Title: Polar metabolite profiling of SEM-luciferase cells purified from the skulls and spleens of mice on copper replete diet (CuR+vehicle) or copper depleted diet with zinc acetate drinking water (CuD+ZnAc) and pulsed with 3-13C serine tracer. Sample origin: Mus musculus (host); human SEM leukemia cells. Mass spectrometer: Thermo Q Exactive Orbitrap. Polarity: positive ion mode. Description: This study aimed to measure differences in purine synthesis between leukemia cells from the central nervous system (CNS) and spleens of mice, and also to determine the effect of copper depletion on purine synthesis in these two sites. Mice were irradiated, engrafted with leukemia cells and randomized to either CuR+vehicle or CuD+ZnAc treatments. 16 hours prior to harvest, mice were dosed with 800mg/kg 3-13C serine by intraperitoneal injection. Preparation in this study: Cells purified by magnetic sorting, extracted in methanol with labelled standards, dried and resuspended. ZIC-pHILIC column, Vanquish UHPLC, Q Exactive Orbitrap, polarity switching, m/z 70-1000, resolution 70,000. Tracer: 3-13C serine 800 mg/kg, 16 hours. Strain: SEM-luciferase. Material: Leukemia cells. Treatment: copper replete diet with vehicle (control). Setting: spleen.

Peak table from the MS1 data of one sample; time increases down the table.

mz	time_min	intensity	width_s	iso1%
415.367	10.69	8.7e4	89	-
126.066	10.69	8.0e4	12	-
207.122	10.69	7.7e4	42	-
750.375	10.69	7.2e4	30	-
123.091	10.69	6.3e4	10	-
177.050	10.71	2.9e5	12	-
426.966	10.71	2.2e5	20	-
551.934	10.71	1.6e5	20	-
449.993	10.71	1.5e5	28	-
226.068	10.71	8.9e4	64	-
178.158	10.71	8.3e4	79	-
421.313	10.71	6.6e4	15	-
199.032	10.73	3.8e5	10	-
134.044	10.73	2.1e5	13	-
370.033	10.73	7.7e4	10	-
155.081	10.73	7.3e4	93	-
254.205	10.73	6.7e4	13	-
118.080	10.75	9.6e4	37	-
114.066	10.75	7.9e4	93	-
283.069	10.75	7.4e4	8	-
224.089	10.75	7.2e4	37	-
230.135	10.75	7.1e4	37	-
356.151	10.75	6.9e4	14	-
463.046	10.77	1.1e5	15	-
185.164	10.77	8.7e4	185	-
161.164	10.77	6.4e4	19	-
249.066	10.79	9.6e4	10	-
356.263	10.79	8.7e4	19	-
446.360	10.79	6.5e4	26	-
375.095	10.81	1.6e5	14	-
205.080	10.83	1.1e5	9	-
459.390	10.83	7.7e4	9	-
153.065	10.83	7.4e4	17	-
214.069	10.83	6.6e4	8	-
329.034	10.83	6.0e4	9	-
307.054	10.85	3.5e5	14	22
484.100	10.85	1.3e5	22	-
399.373	10.85	1.0e5	118	-
243.044	10.85	1.0e5	10	-
388.126	10.85	8.6e4	10	-
